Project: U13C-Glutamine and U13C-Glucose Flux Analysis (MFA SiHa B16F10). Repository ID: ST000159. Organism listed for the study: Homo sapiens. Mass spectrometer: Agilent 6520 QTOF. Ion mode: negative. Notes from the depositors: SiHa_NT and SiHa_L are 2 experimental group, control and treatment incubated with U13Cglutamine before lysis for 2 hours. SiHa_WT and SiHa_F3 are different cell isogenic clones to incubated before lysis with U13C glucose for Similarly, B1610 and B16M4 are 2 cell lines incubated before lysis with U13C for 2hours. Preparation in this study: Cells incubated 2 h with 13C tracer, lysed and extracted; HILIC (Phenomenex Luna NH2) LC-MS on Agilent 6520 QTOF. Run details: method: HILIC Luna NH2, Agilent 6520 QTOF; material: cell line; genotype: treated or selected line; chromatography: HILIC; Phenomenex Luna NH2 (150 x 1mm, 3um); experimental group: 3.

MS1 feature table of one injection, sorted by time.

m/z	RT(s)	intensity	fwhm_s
164.966	844	2.0e3	30
233.048	846	2.5e3	63
271.096	846	1.3e3	12
331.267	846	1.2e3	111
177.040	847	2.0e3	10
235.181	847	1.1e3	87
270.933	848	1.6e3	19
198.912	848	1.6e3	50
193.055	848	1.5e3	53
192.070	848	1.5e3	152
258.922	849	1.9e3	50
706.002	849	1.4e3	11
983.000	849	1.4e3	106
176.930	850	2.7e3	195
310.884	850	1.4e3	6
432.262	851	1.2e3	37
134.973	852	3.1e3	135
253.021	852	2.0e3	7
216.922	852	2.0e3	86
473.292	852	1.3e3	9
146.031	855	1.5e3	48
310.895	855	1.4e3	8
289.067	858	1.6e3	10
336.902	858	1.3e3	7
234.925	859	1.5e3	35
173.100	859	1.4e3	14
167.078	859	1.2e3	24
253.025	864	2.1e3	15
416.269	864	1.6e3	126
247.088	867	2.0e3	12
263.003	867	1.2e3	10
247.044	868	3.1e3	14
174.060	869	1.7e3	8
225.049	870	2.3e3	19
258.916	870	2.2e3	7
196.932	870	1.6e3	36
441.133	870	1.2e3	80
196.928	871	1.7e3	13
178.974	871	1.3e3	9
399.988	871	1.3e3	25
274.904	871	1.3e3	10
243.084	871	1.2e3	27
203.067	872	2.8e3	18
185.058	872	1.9e3	14
256.900	872	1.8e3	11
174.058	873	2.1e3	7
1001.918	873	1.7e3	240
218.913	873	1.6e3	23
356.024	873	1.6e3	23
433.292	873	1.4e3	43
118.954	873	1.3e3	17
288.918	873	1.2e3	13
278.047	874	4.5e3	21
78.960	874	3.1e3	23
285.047	874	1.7e3	63
244.057	875	3.6e3	16
167.036	875	1.8e3	16
249.038	875	1.3e3	20
214.931	875	1.2e3	13
198.913	875	1.2e3	31
334.142	875	1.1e3	81
275.107	876	1.8e3	57
289.063	876	1.6e3	23
95.963	876	1.5e3	22
236.922	876	1.3e3	18
200.901	876	1.3e3	19
247.048	878	2.4e3	21
304.113	879	1.4e3	19
447.273	880	1.2e3	22
234.924	881	1.8e3	20
256.901	881	1.6e3	12
233.057	882	2.1e3	10
621.336	884	1.5e3	27
232.063	885	1.1e3	41
174.059	886	2.0e3	57
244.906	886	1.2e3	30
158.949	886	1.1e3	22
233.052	887	2.0e3	7
137.937	887	1.3e3	80
198.963	888	1.4e3	23
249.049	889	1.7e3	19
253.022	891	2.2e3	38
124.965	891	1.8e3	13
255.026	893	1.2e3	15
196.994	894	1.7e3	57
314.026	894	1.2e3	36
286.912	896	1.5e3	82
249.046	898	1.5e3	9
247.050	899	2.0e3	24
325.024	899	1.3e3	34
806.987	900	3.0e3	7
705.992	900	2.8e3	4
983.000	900	2.5e3	9
999.921	900	1.7e3	292
289.065	903	1.4e3	8
431.230	903	1.4e3	25
511.125	903	1.2e3	12
211.076	903	1.2e3	30
806.993	904	1.4e3	7
228.099	905	3.5e3	21
